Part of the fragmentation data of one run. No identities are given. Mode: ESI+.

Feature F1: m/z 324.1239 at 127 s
307.0948 2042
279.0995 2139
216.0609 2610
193.0701 2258
189.0416 4846
175.0580 2815
174.0290 6753
160.0121 10000
147.0593 4087
132.0450 2330
128.0170 9321
113.9982 3005
106.0248 9219
91.0104 1587

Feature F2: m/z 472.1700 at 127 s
315.0800 982
296.1151 1346
295.1129 10000
281.0904 1106
257.0383 1076
229.0400 1036
211.0313 817
183.0095 765
164.0410 1576
160.0121 5000
123.0427 709
122.0431 1943
113.9979 1373
104.0301 918

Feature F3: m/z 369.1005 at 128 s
325.1057 721
279.0985 1788
229.0419 674
193.0708 3640
174.0293 4548
161.0138 691
160.0117 10000
146.0299 802
129.0204 648
128.0165 9209
113.9985 4402
107.0093 1814
99.9981 857
86.9822 1089

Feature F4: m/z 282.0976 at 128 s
254.0949 338
253.0915 2020
223.0770 345
221.1169 1224
204.0872 642
148.0608 721
147.0581 486
144.0141 1008
137.0474 1050
125.0532 421
124.0494 5532
123.0423 10000
122.0335 395
110.0321 4795

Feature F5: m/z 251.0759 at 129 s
251.0763 6426
234.0474 401
221.0594 714
220.0541 6250
211.0485 1021
210.0450 10000
192.0321 2004
183.0304 1050
180.0284 615
179.0227 4041
178.0133 338
165.0181 379
152.0079 298
135.0312 295

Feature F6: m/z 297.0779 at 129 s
263.1277 1577
253.0909 1124
246.0975 1416
204.0726 1409
179.9867 1426
150.0457 1213
148.0096 3855
130.9820 2686
124.0475 1121
123.0427 3530
110.0316 2227
106.9585 10000
106.0248 1074
101.9958 3940

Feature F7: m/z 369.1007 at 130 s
325.1081 721
279.0994 2012
193.0707 3518
174.0293 4302
160.0117 10000
146.0301 841
137.0009 712
136.0417 696
129.0189 743
128.0169 9536
113.9987 3936
107.0092 1885
99.9976 1093
86.9824 844

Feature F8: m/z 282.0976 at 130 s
253.0924 1538
223.0779 463
221.1161 1377
204.0874 657
148.0615 577
147.0588 503
144.0148 609
137.0475 1383
125.0528 400
124.0494 5815
123.0420 10000
122.0340 448
110.0321 4229
89.0163 399

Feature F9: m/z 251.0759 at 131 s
251.0760 6885
234.0486 346
221.0572 783
220.0545 6489
219.0458 284
211.0478 867
210.0451 10000
192.0323 1913
183.0309 1332
180.0263 453
179.0230 4333
178.0151 321
165.0170 374
152.0075 368

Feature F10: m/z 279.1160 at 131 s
253.0903 778
223.0779 556
221.1177 748
204.0867 720
147.0586 5464
144.0146 1226
139.0625 538
137.0484 1506
124.0496 4421
123.0421 10000
122.0334 593
113.9980 587
110.0318 4189
82.0079 644

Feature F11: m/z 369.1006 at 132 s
325.1077 805
279.0983 1969
229.0417 770
193.0712 3862
174.0296 4436
161.0157 740
160.0120 10000
146.0293 632
136.0408 672
128.0167 9644
113.9988 3870
107.0094 2068
99.9979 938
86.9821 872

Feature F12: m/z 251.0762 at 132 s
251.0762 5874
234.0499 412
221.0562 720
220.0545 6553
211.0482 955
210.0453 10000
192.0328 1960
183.0315 1283
180.0290 566
179.0231 4380
178.0159 486
152.0076 450
135.0324 447
91.0117 685

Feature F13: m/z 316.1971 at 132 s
316.1963 1653
263.1295 854
150.0229 1777
133.0119 812
132.0091 9893
128.0701 1201
123.0800 3606
123.0419 654
122.0342 762
115.0005 1140
106.0250 894
102.0505 10000
84.0360 627
81.0247 870

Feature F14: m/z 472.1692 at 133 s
351.0868 472
296.1151 1599
295.1126 10000
263.1268 829
257.0386 545
229.0416 1082
191.0555 649
183.0118 482
164.0398 1139
160.0118 5161
122.0431 1456
113.9987 1248
107.0096 518
104.0303 641

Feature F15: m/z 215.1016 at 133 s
215.1015 6218
198.0657 1376
150.9357 3810
139.0414 1160
121.0103 3041
120.0069 10000
116.0290 1160
111.0626 1137
111.0424 1480
110.0560 6130
105.0066 1248
93.0268 1609
92.0071 3009
91.0108 1144

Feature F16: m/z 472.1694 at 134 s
351.0892 623
296.1172 1610
295.1127 10000
263.1280 616
257.0400 692
229.0416 1063
191.0560 589
183.0123 520
164.0402 1165
160.0118 4138
122.0437 1263
113.9988 972
107.0093 556
104.0304 734

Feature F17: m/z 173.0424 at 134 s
173.0421 2085
156.0323 1290
155.0289 10000
145.0432 891
129.0169 273
128.0137 3020
105.0075 449
104.0090 3350
95.0068 267

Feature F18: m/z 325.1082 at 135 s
279.0983 1655
193.0709 3279
174.0293 4629
164.0627 1255
146.0299 942
136.0408 1456
129.0202 1030
128.0168 10000
123.0427 860
122.0340 757
107.0086 1666
106.0253 1102
99.9985 997
86.9826 1133

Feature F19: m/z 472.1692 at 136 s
296.1161 1707
295.1125 10000
257.0396 773
229.0422 928
211.0286 461
191.0556 640
183.0129 569
164.0405 1281
160.0119 4351
124.9988 460
122.0439 1544
113.9987 917
107.0095 522
104.0301 744

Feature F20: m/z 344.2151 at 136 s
299.0866 1603
255.0931 5386
213.0424 1608
201.0404 4368
176.0414 2661
173.0415 2188
160.0111 1611
148.0430 8398
133.0508 8403
130.9806 2325
123.0425 1462
106.0250 10000
91.0107 3450
89.0159 9429

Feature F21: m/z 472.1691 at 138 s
351.0881 440
296.1168 1727
295.1129 10000
257.0397 697
229.0416 1256
211.0299 459
191.0554 518
183.0126 530
164.0407 1034
160.0116 4084
122.0436 1292
113.9984 679
107.0093 535
104.0303 894

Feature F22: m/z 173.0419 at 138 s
173.0424 2235
156.0319 1487
155.0288 10000
145.0426 909
129.0164 381
128.0135 3628
105.0068 361
104.0090 3899
95.0067 304

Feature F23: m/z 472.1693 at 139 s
351.0871 443
296.1159 1428
295.1127 10000
257.0399 634
229.0423 1085
211.0296 526
191.0548 591
183.0117 490
164.0402 1271
160.0119 4192
122.0436 1475
113.9984 860
107.0089 456
104.0300 697

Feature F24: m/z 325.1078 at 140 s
325.1076 723
279.0983 2006
193.0705 3574
178.0588 544
174.0298 4072
151.0544 632
146.0303 899
136.0412 637
129.0196 606
128.0168 10000
107.0091 2561
106.0254 952
99.9976 1304
86.9814 840

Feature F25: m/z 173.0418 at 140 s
173.0416 2006
156.0314 1296
155.0289 10000
145.0432 764
129.0160 304
128.0134 3650
105.0080 418
104.0092 3738
95.0067 371
76.9924 209

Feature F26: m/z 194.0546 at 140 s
192.0758 340
138.0310 378
128.0355 330
108.0128 750
107.0094 8662
106.0078 511
105.0304 360
105.0047 10000
96.0106 495
95.0071 7803
91.0104 328
85.0073 428
79.0084 2747
76.9924 4636

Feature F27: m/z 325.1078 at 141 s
325.1075 504
279.0989 2015
193.0708 3591
174.0291 4209
151.0539 623
146.0298 836
136.0411 794
129.0195 605
128.0167 10000
107.0093 1833
99.9978 1067
94.0230 400
86.9819 960
85.9617 414

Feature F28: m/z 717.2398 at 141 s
514.2085 2502
381.1496 1389
334.1046 1909
333.0774 4021
325.1187 2012
324.1234 10000
307.0965 3218
306.1095 1526
279.0980 1807
201.0404 1802
191.0578 4021
174.0294 4526
160.0121 3940
106.0250 4104

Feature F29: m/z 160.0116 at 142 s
143.0390 1779
142.0317 814
130.0416 701
128.0247 678
116.0236 1567
114.9979 610
113.9981 10000
111.0288 595
96.9655 678
91.0102 739
87.9858 656
86.9826 4814
84.9666 716
71.0011 701

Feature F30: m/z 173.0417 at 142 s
173.0422 2010
156.0316 1188
155.0289 10000
146.0277 201
145.0428 948
129.0150 336
128.0136 3796
105.0075 513
104.0091 4001
95.0073 360
76.9916 228

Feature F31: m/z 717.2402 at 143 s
514.2089 2446
381.1488 1388
334.1047 1876
333.0772 3748
325.1189 2002
324.1238 10000
307.0964 3267
306.1090 1436
279.0988 1312
201.0408 1729
191.0580 3123
174.0293 3960
160.0118 3950
106.0251 3943

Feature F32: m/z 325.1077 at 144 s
325.1071 677
279.0989 1552
193.0704 3311
178.0586 442
174.0294 4004
151.0543 474
146.0298 760
136.0410 729
130.0133 462
129.0193 609
128.0168 10000
107.0091 1637
99.9981 858
86.9824 755

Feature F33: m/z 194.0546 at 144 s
178.0582 450
138.0335 329
129.0345 224
108.0121 523
107.0095 10000
106.0070 884
105.0045 8457
96.0123 251
95.0067 7070
91.0113 441
85.0078 1621
79.0081 2781
77.9974 222
76.9921 5054

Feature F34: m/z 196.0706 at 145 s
178.0591 737
150.9359 324
108.0134 778
107.0094 10000
106.0242 1339
106.0071 722
105.0293 338
105.0042 9863
96.0102 586
95.0067 8008
91.0106 441
85.0075 3135
79.0085 3064
76.9925 5322

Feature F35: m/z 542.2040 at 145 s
333.0773 9087
279.0953 3560
259.0522 4697
201.0407 5508
193.0710 7700
191.0554 2644
176.0420 3840
173.0419 2142
163.0564 2217
160.0119 7588
148.0429 5225
140.0366 3762
110.0207 1965
106.0248 10000

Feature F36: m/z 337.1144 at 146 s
333.0762 1111
324.1222 1242
307.0962 1243
201.0405 1915
189.0428 955
175.0583 1072
174.0291 1990
173.0419 1038
160.0116 10000
147.0582 978
146.0274 807
128.0170 1503
113.9988 3181
106.0252 4773

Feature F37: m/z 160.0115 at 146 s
141.9974 642
132.0311 460
130.0305 398
117.0225 539
115.9934 651
115.0177 477
115.0021 377
113.9985 10000
106.0240 410
91.0113 1426
86.9825 3958
84.9662 601
79.0093 460
70.0164 688

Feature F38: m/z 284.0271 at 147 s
239.0844 6196
191.0812 2000
166.9359 2488
160.0126 3049
138.9359 7822
133.0658 2190
124.0491 3445
123.0418 8105
119.0477 1917
110.0318 3035
106.9581 7314
106.0256 6748
104.9427 10000
93.0273 1902

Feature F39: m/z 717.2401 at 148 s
514.2089 2966
381.1494 1600
334.1046 1866
333.0775 4160
325.1222 2141
324.1240 10000
307.0965 3271
306.1087 1635
279.0981 1486
201.0408 1741
191.0580 3821
174.0294 4431
160.0120 3618
106.0251 4346

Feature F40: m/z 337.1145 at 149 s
333.0780 1238
324.1237 1381
307.0964 1113
201.0410 2065
189.0417 986
175.0580 1256
174.0295 2712
173.0419 958
160.0118 10000
147.0589 1069
128.0171 1812
113.9986 3750
106.0250 4919
86.9825 989

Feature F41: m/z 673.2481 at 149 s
514.2087 3008
381.1487 1527
334.1050 1812
333.0776 4224
325.1139 2874
324.1235 10000
307.0966 3137
306.1092 1715
279.0988 1437
201.0402 1963
191.0580 3899
174.0295 5190
160.0119 7383
106.0252 4426

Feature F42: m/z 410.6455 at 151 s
351.1551 334
333.0777 1313
294.1290 1865
277.1010 978
259.0522 802
201.0408 938
173.0418 438
162.0089 406
161.0616 1559
161.0148 849
160.0119 10000
122.0440 413
113.9987 2561
106.0251 1760

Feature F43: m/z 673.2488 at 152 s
514.2089 2961
381.1497 1432
334.1046 2020
333.0776 3960
325.1253 2198
324.1239 10000
307.0966 3083
306.1089 1643
279.0977 1357
201.0407 1982
191.0580 3535
174.0295 3926
160.0120 2133
106.0251 4268

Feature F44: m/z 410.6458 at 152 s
333.0770 1050
294.1291 1121
277.1014 802
259.0523 774
201.0406 1367
175.0582 2250
173.0417 439
162.0090 397
161.0619 1006
161.0151 822
160.0118 10000
147.0584 3066
113.9988 2642
106.0251 1803

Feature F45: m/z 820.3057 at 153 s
817.4075 2306
673.2507 2468
514.2094 5195
369.1014 4290
334.1025 2500
333.0777 7520
325.1102 4685
324.1237 10000
295.1131 5996
294.1295 2444
191.0575 3640
174.0301 4023
160.0117 7515
106.0252 4624

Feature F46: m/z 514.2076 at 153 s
512.2124 2262
333.0769 3298
324.1231 3130
265.0779 1575
259.0519 1951
201.0401 2227
191.0580 1458
175.0786 2418
174.0299 2695
160.0117 10000
158.0493 2581
116.0331 1926
113.9989 2505
106.0255 7583

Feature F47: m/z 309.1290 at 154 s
173.0657 2026
160.0112 2308
158.0507 10000
157.0681 2026
145.0680 1901
137.0611 2258
135.0449 4536
123.0425 2961
122.0254 1857
119.0481 2402
116.0321 8442
107.0094 3608
106.0249 4712
91.0125 2152

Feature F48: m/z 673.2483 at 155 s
370.1046 1394
369.1008 5654
333.0780 2329
326.1110 2391
325.1082 9897
324.1242 2759
307.0959 1067
305.0790 2061
279.0986 2280
201.0400 1115
193.0711 2268
174.0293 4382
160.0119 10000
106.0247 2583

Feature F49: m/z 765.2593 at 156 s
371.1006 423
370.1044 1172
369.1006 6382
351.0896 1375
327.1065 527
326.1113 1647
325.1079 9653
279.0989 1923
193.0710 1635
174.0295 2979
162.0082 386
161.0146 668
160.0119 10000
128.0166 794

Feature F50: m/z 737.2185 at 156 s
371.1006 528
370.1042 1759
369.1009 9106
351.0893 1420
327.1071 564
326.1110 1697
325.1080 10000
279.0990 1836
193.0710 1658
174.0296 3062
162.0088 409
161.0149 713
160.0119 9878
128.0169 689

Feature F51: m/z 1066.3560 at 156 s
1022.3645 2800
832.2853 3499
714.2727 2939
673.2473 4607
540.1891 5981
514.2067 7041
381.1486 7407
369.1008 5361
333.0772 10000
325.1094 6084
324.1222 7578
191.0580 2620
160.0118 5220
106.0250 4492

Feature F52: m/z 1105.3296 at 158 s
526.2067 466
371.0988 667
370.1045 1667
369.1010 10000
351.0901 763
333.0788 387
326.1128 1129
325.1086 7241
324.1237 494
279.0982 564
193.0719 490
174.0296 711
161.0157 415
160.0118 6260

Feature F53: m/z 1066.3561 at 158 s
1022.3669 3638
863.3286 2489
832.2841 3328
714.2737 3035
673.2463 4053
540.1902 5562
514.2073 6650
381.1479 6855
333.0771 10000
325.1132 2527
324.1231 7334
191.0574 2241
160.0116 2627
106.0251 3792

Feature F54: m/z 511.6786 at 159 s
333.0771 3552
324.1233 2158
259.0523 1569
255.0935 1809
201.0408 1539
191.0570 1057
175.0785 1677
175.0590 995
174.0292 1250
160.0118 10000
158.0500 1449
116.0325 1525
113.9988 1711
106.0250 3452

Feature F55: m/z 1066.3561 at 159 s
1023.3693 2966
1022.3658 5225
863.3281 2773
832.2852 4116
714.2734 3333
704.2890 2549
673.2468 4536
540.1897 6069
514.2070 7437
483.1660 2598
381.1476 6885
333.0769 10000
324.1229 7090
106.0251 4248

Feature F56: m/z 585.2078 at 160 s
334.0806 748
333.0769 3872
325.1081 1063
324.1231 571
294.1288 889
259.0520 879
208.0833 505
201.0405 817
174.0297 704
161.0150 688
160.0119 10000
122.0438 825
113.9985 1097
106.0251 1871

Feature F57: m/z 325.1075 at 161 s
323.0910 1547
279.0987 1473
277.0826 1326
233.1431 1862
193.0712 3123
174.0294 4158
128.0169 10000
126.0010 4885
107.0093 2793
104.9941 1686
99.9984 1305
91.0112 2191
86.9820 1573
86.0523 894

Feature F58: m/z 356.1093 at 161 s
333.0769 810
259.0529 834
213.0420 682
201.0405 1099
174.0293 1014
173.0423 862
163.0562 608
161.0153 695
160.0119 10000
146.0277 626
128.0167 669
113.9988 4905
106.0250 3733
86.9822 716

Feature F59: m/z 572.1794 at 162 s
350.1048 2384
333.0775 7783
310.1045 5435
293.0772 2118
292.0914 2314
265.0788 8521
259.0528 4714
201.0406 4155
174.0297 10000
173.0421 2372
160.0120 10000
132.0092 2766
128.0166 5024
106.0251 8267

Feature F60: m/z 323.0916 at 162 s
323.0924 3062
277.0832 2097
233.1425 1141
211.0295 1017
201.0443 2203
187.0267 849
165.0182 1115
155.0322 1153
128.0168 2620
127.0031 815
126.0008 10000
107.0093 3323
91.0110 1763
86.9824 1714

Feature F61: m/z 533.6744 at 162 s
381.1487 754
334.0817 727
333.0781 3701
324.1242 2307
307.0968 1034
259.0524 1562
201.0410 1273
191.0574 1176
174.0291 1858
162.0089 586
161.0154 708
160.0121 10000
113.9986 1647
106.0251 3557

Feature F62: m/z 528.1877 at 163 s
528.1876 2275
483.1677 1414
350.1055 2375
310.1037 3083
292.0923 2498
265.0787 4795
264.0938 1533
189.0426 1429
175.0578 1606
174.0297 10000
160.0119 3171
132.0088 2119
128.0170 5942
106.0250 6270

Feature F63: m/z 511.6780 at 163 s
333.0771 2146
324.1239 703
320.0923 1382
259.0526 836
255.0940 1803
201.0402 1113
191.0566 541
175.0583 762
174.0300 704
162.0080 535
161.0149 747
160.0119 10000
113.9988 1798
106.0253 2642

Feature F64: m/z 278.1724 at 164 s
278.1729 4121
233.1107 8101
218.0856 7109
205.0762 5464
204.0677 3386
203.0601 2827
192.0647 2649
191.0589 10000
179.0568 3474
178.0494 2661
155.0537 4207
117.0317 6782
105.0296 5933
91.0110 4807

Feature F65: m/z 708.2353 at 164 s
540.1899 1135
514.2079 1315
381.1478 1393
334.0824 1051
333.0779 5352
324.1237 2849
259.0524 968
201.0404 975
191.0569 1200
174.0293 1228
161.0145 742
160.0119 10000
113.9984 877
106.0250 2275

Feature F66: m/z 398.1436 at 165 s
268.1027 1479
258.1149 3455
257.1094 10000
243.0917 1631
242.0847 1255
241.0873 815
229.1113 3381
229.0746 1268
228.0673 1246
226.0636 839
160.0119 1428
143.0008 792
141.9985 8354
113.9987 959

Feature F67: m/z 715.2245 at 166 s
481.1495 2437
348.0891 8818
333.0775 3906
324.1238 8970
320.0925 3035
307.0961 3372
305.0807 2356
304.0923 2949
303.0643 8950
278.1729 4387
191.0577 3081
174.0294 5400
160.0120 10000
106.0252 5898

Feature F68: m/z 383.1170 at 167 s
351.0898 529
333.0771 473
257.0397 1059
236.0166 666
229.0420 2136
213.0445 607
211.0296 1019
183.0132 1127
161.0153 758
160.0117 10000
137.0001 1487
124.9977 1847
113.9987 3264
86.9821 454

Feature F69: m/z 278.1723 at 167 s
278.1727 2554
233.1109 7334
218.0854 7256
205.0761 5498
204.0683 2917
203.0607 2759
192.0643 2712
191.0588 10000
179.0567 3579
178.0498 2593
155.0538 4253
117.0319 6914
105.0298 6025
91.0110 4788

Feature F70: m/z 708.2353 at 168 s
540.1896 884
514.2076 1093
381.1479 1196
334.0807 1036
333.0773 5293
324.1235 3076
259.0524 988
201.0399 928
191.0572 1385
174.0290 1511
161.0145 712
160.0119 10000
113.9989 821
106.0249 2595

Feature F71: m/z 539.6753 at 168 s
393.1469 698
334.0804 605
333.0768 2688
324.1233 1538
307.0948 592
304.0925 610
259.0531 861
203.0574 595
201.0414 943
174.0295 912
161.0147 818
160.0119 10000
113.9989 1704
106.0251 3037

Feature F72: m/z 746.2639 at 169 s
334.0807 1721
333.0775 8555
324.1244 1604
310.1043 3181
304.0925 1453
265.0791 1429
259.0526 1902
201.0410 2119
193.0708 3696
191.0561 1225
174.0294 1355
160.0120 8105
148.0426 1450
106.0251 10000

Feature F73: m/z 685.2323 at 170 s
333.0773 3215
324.1248 936
304.0933 715
299.0863 602
297.0783 670
259.0528 600
256.0992 654
255.0938 2167
201.0402 693
179.9871 612
161.0153 930
160.0119 10000
113.9985 824
106.0250 1410

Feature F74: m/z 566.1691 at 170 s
333.0776 1532
331.1060 603
305.0958 1951
304.0929 10000
259.0522 1029
217.0375 4028
201.0403 795
199.0246 686
191.0588 1008
189.0394 1146
174.0296 3225
160.0119 981
143.0269 655
128.0170 1212

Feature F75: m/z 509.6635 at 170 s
333.0774 970
320.0925 1959
305.0955 717
304.0927 573
259.0527 614
217.0389 484
201.0403 491
175.0792 587
162.0087 460
161.0404 482
161.0148 886
160.0120 10000
113.9987 1984
106.0250 1318

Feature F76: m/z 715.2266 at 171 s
369.1010 1658
351.0894 1179
348.0892 908
333.0772 2440
325.1085 2754
324.1242 2244
304.0927 1005
303.0654 995
279.0989 1490
191.0581 1010
174.0294 2778
160.0119 10000
113.9986 1091
106.0252 2260

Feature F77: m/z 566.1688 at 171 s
537.3026 651
333.0782 1389
305.0956 2007
304.0929 10000
259.0527 1104
217.0376 4453
201.0408 865
199.0245 785
191.0581 865
189.0396 1582
174.0298 3486
160.0121 1892
143.0270 710
128.0170 1493

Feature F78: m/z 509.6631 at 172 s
348.0890 653
333.0775 1290
324.1226 822
320.0940 1378
307.0957 495
303.0648 890
259.0527 594
201.0407 502
191.0568 492
174.0301 785
161.0157 735
160.0120 10000
113.9987 1902
106.0250 2329

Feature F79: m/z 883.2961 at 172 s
540.1898 851
522.1778 1299
514.2099 1100
383.1183 866
381.1477 1265
348.0893 826
333.0784 4260
324.1243 3958
304.0933 933
191.0584 1567
174.0291 1289
161.0152 970
160.0119 10000
106.0253 1841

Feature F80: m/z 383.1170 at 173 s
351.0897 442
257.0396 1118
236.0167 464
229.0424 1976
213.0448 609
211.0296 923
183.0126 1385
164.9988 498
161.0147 656
160.0119 10000
137.0000 1733
124.9983 1849
113.9986 3191
86.9829 458

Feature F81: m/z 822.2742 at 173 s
512.1327 1185
511.1352 2524
510.1338 10000
466.1403 1548
369.1005 1677
351.0884 1611
337.0726 1661
333.0776 1074
325.1091 1296
323.0925 1304
315.0686 1251
295.1124 2522
160.0120 5781
122.0444 1409

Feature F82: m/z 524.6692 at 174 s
334.0812 770
333.0772 4373
304.0927 1415
259.0526 1332
217.0389 946
208.0839 627
201.0407 1427
191.0560 781
174.0292 890
173.0417 558
161.0155 712
160.0119 10000
113.9988 1665
106.0252 2133

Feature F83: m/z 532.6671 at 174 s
348.0896 1151
333.0772 1738
325.1147 451
324.1237 1932
307.0958 934
303.0644 1832
201.0419 619
191.0578 841
175.0576 427
174.0297 1461
161.0152 822
160.0119 10000
113.9987 1672
106.0251 2185

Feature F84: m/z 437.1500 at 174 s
435.2290 850
333.0775 2812
259.0527 1902
215.0578 1371
213.0423 1058
201.0406 1724
191.0549 795
175.0581 1671
173.0424 1045
161.0149 765
160.0120 10000
147.0589 961
113.9986 2313
106.0252 3254

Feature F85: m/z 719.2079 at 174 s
369.1010 2915
351.0891 2391
333.0770 1320
326.1115 715
325.1081 4495
323.0919 1058
279.0988 2937
257.0398 1110
229.0417 1134
193.0707 850
174.0297 1681
160.0120 10000
128.0165 847
113.9986 927

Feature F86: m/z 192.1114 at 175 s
192.1120 986
120.0157 746
119.0124 10000
118.0275 388
109.0255 1893
92.0144 298
91.0112 4512

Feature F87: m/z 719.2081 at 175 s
510.1330 1548
369.1011 3506
351.0894 2173
333.0777 1300
325.1081 5195
323.0922 2522
280.1021 1219
279.0989 7163
257.0403 1008
193.0708 1223
174.0299 1930
160.0119 10000
128.0168 1588
113.9989 1013

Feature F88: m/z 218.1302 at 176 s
218.1280 1560
159.0845 770
157.0688 1357
145.0687 4395
143.0517 1943
141.0354 835
131.0490 793
130.0390 1034
129.0336 3792
128.0255 1565
117.0322 4746
115.0169 1838
105.0306 3345
91.0111 10000

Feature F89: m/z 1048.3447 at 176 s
1048.3455 3699
890.3098 2472
889.3080 4900
731.2715 2426
730.2679 5532
572.2318 3325
571.2285 10000
543.2330 2881
540.1892 3516
438.1709 1730
381.1458 1968
333.0768 7217
160.0122 2510
106.0252 2382

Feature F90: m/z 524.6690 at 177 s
334.0806 900
333.0773 4780
259.0522 1642
217.0405 617
213.0417 487
208.0835 810
201.0404 1261
191.0552 656
173.0424 607
162.0087 482
161.0149 778
160.0120 10000
113.9987 1843
106.0251 2357

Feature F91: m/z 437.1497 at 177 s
333.0774 3184
259.0523 1858
215.0585 1422
213.0422 920
201.0408 1594
191.0550 707
175.0581 1771
173.0422 1079
161.0150 731
160.0121 10000
157.0449 668
147.0587 842
113.9987 2334
106.0253 2908

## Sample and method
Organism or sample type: Pseudo-nitzschia multistriata
Instrument: impact HD
Extract: methanol; C18 solid phase extraction
Material: culture supernatant (exometabolome)
Project: Pseudo-nitzschia multistriata
